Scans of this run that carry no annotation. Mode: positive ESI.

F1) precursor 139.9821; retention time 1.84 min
139.9821:54 129.9790:3 117.9659:4 116.9661:100 115.9704:4 111.9684:5 98.9555:5 95.0857:4 81.0700:5 80.9452:15 74.0967:6 56.9652:12

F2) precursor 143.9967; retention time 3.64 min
122.0192:30 121.9662:4 120.9809:12 120.0237:3 102.9703:24 98.0964:4 97.0284:3 97.0077:2 88.0232:63 84.9598:100 81.0145:2 79.0180:100 70.0129:11 56.9653:14

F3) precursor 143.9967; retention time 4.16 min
122.0192:21 121.9662:5 120.9808:9 120.0237:2 102.9702:19 98.0964:3 97.0285:3 88.0232:64 84.9598:75 79.0180:100 70.0128:11 56.9653:12

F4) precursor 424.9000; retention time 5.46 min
288.9216:34 220.9347:73 90.9766:100 86.0968:2 84.0809:2

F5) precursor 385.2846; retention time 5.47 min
385.2853:100 250.9381:9 236.0084:2 232.9287:10 130.0499:2 115.8654:2 90.9763:2 74.9954:2 53.9647:2

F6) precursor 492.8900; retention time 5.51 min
288.9211:89 220.9345:69 184.0732:16 174.1014:3 158.9639:5 125.9995:4 104.1068:4 90.9766:100 72.0810:4 70.9179:2 70.0656:5 68.9120:3 64.9778:3

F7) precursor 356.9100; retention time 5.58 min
288.9211:19 220.9347:68 90.9766:100

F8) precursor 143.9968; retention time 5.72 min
122.0192:4 121.9662:35 120.9807:3 103.9555:3 102.9702:7 98.0965:2 97.0285:3 88.0232:62 84.9598:28 79.0180:100 70.0128:12 62.9294:5 56.9652:10

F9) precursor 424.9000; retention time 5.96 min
288.9217:31 220.9347:63 90.9767:100

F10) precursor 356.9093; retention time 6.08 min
288.9213:18 220.9347:58 158.9642:3 90.9766:100

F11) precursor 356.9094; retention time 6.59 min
288.9214:21 220.9346:62 90.9766:100

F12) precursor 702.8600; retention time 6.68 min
362.9262:7 348.7253:5 226.9516:100 203.0961:4 183.0363:5 166.1632:5 158.9643:55 158.9153:5 142.9509:4 130.0955:5 92.0337:5 90.9766:50 89.0597:9 63.9695:4

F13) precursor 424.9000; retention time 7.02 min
288.9212:29 220.9346:60 90.9766:100

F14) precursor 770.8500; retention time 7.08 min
697.4882:8 651.0957:8 645.0280:7 362.9280:10 280.1867:8 226.9515:100 220.8064:7 158.9643:70 126.0566:8 90.9768:65 87.0435:6 55.9431:5

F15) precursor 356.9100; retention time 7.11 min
288.9212:21 220.9347:59 90.9767:100

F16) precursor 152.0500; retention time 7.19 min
152.0473:45 138.9798:12 133.9749:16 128.0192:9 115.9642:28 111.0203:20 100.0143:19 98.0073:18 97.0096:84 89.0020:21 88.0043:100 87.0041:10 59.0734:17 58.0656:7

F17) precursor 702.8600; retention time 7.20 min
644.1927:4 588.8782:3 362.9281:6 299.1186:4 248.8779:3 226.9518:100 207.9082:4 158.9642:54 133.0853:4 90.9767:56 89.0600:8 82.0915:3

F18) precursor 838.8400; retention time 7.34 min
823.5674:6 635.6780:7 621.8524:6 366.1126:6 362.9237:7 238.0980:5 235.9671:6 226.9518:100 158.9644:49 105.0148:5 90.9769:41 74.9387:5

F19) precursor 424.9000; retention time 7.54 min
413.0532:2 400.2834:2 366.7617:2 338.8705:2 288.9215:41 228.8816:2 220.9350:69 90.9767:100 80.9941:3

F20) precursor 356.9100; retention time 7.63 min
288.9214:21 220.9347:51 203.0332:2 90.9768:100

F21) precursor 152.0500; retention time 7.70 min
152.0474:84 138.9802:12 133.9748:19 115.9641:25 111.0204:22 100.0143:24 98.0073:14 97.0096:85 89.0020:14 88.0044:100 87.0041:11 78.9991:6 59.0735:27 58.0656:15

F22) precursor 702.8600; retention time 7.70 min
676.3185:3 570.7137:3 546.2915:3 457.3856:3 362.9267:7 318.9117:3 294.9366:3 226.9518:100 226.9313:5 163.1134:3 158.9642:61 90.9766:62

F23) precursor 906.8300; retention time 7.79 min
781.9092:5 430.9135:7 362.9267:9 226.9515:100 158.9641:39 137.9440:5 90.9767:42

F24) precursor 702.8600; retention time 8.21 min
599.7460:2 362.9254:13 294.9379:3 226.9518:100 158.9642:56 90.9768:53

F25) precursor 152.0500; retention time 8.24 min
152.0474:100 138.9800:11 133.9746:7 115.9641:25 112.0182:4 111.0202:25 100.0138:6 97.0096:63 89.0020:16 88.0044:80 87.0041:12 78.9994:5 59.0734:34 58.0656:20

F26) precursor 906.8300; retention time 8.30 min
785.8011:5 780.1638:5 768.0547:6 731.3245:7 430.9155:7 364.0295:5 362.9272:11 296.0649:6 226.9521:100 158.9642:48 120.9848:5 117.0488:5 113.9817:5 90.9768:47

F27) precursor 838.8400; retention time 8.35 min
823.3160:4 695.1752:4 430.9132:13 362.9273:19 359.0551:4 291.8294:3 279.8777:3 226.9517:100 158.9642:43 90.9766:34 65.0650:3

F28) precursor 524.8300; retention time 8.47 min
476.7578:6 420.0653:7 320.8639:38 252.8767:85 184.8892:100 164.8558:6 140.8690:6 127.0760:5 114.8648:6 106.1092:5 54.0121:4 52.0489:5

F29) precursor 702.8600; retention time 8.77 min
362.9268:14 294.9369:4 226.9515:100 158.9643:59 90.9767:51

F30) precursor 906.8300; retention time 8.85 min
836.9619:8 826.2378:7 657.3383:6 483.1415:6 477.4604:6 435.8245:6 381.3088:6 362.9259:7 226.9513:100 158.9643:46 90.9766:31 80.0785:5

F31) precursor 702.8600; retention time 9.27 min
362.9255:12 325.9934:3 226.9515:100 158.9642:67 90.9767:50 84.0727:2

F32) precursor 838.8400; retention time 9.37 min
815.5317:7 362.9221:10 339.9754:6 330.7546:7 236.7315:6 226.9518:100 176.9897:6 158.9642:43 104.8874:5 90.9765:28 55.0037:5

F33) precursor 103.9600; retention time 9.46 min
101.6164:6 98.3492:6 88.8372:5 62.9295:100 60.1585:5 59.2638:5 59.0609:12 58.3224:5

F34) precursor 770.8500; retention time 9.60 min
490.2710:8 362.9244:9 226.9512:100 158.9638:65 125.9087:5 90.9769:43

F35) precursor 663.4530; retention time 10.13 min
551.3281:25 496.2707:13 495.2654:100 439.2032:70 383.1394:40 327.0779:20 211.8426:5 200.1480:5 195.8401:6 104.1348:5 73.9289:4 57.0704:24

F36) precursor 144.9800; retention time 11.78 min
144.9822:4 121.9661:100 103.9555:11 62.9294:16 59.0608:9

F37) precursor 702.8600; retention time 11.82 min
430.9150:3 362.9262:13 294.9376:4 226.9516:100 158.9642:64 90.9766:55

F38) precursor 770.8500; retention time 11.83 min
430.9136:6 362.9269:15 294.9375:3 226.9516:100 158.9641:57 90.9766:49

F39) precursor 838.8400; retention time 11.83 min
430.9138:10 362.9267:16 294.9383:4 227.9550:2 226.9516:100 158.9641:52 90.9766:40

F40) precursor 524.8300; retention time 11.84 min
474.7970:5 400.4316:5 320.8633:35 252.8761:73 184.8889:100 107.0582:5 101.9644:4 80.9053:4 77.9261:4

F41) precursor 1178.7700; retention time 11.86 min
1142.8153:4 944.8017:4 552.2413:3 478.1523:3 430.9135:5 428.7177:4 410.1802:4 362.9271:7 314.0027:4 294.9365:4 262.8671:3 226.9515:100 158.9641:44 90.9766:39

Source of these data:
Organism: Homo sapiens
Acquired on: Q Exactive
Preparation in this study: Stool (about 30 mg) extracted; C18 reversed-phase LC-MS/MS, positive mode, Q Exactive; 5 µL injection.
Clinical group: inflammatory bowel disease
Method: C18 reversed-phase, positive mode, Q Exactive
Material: feces
Project: SEED - Hyperbaric
Accession: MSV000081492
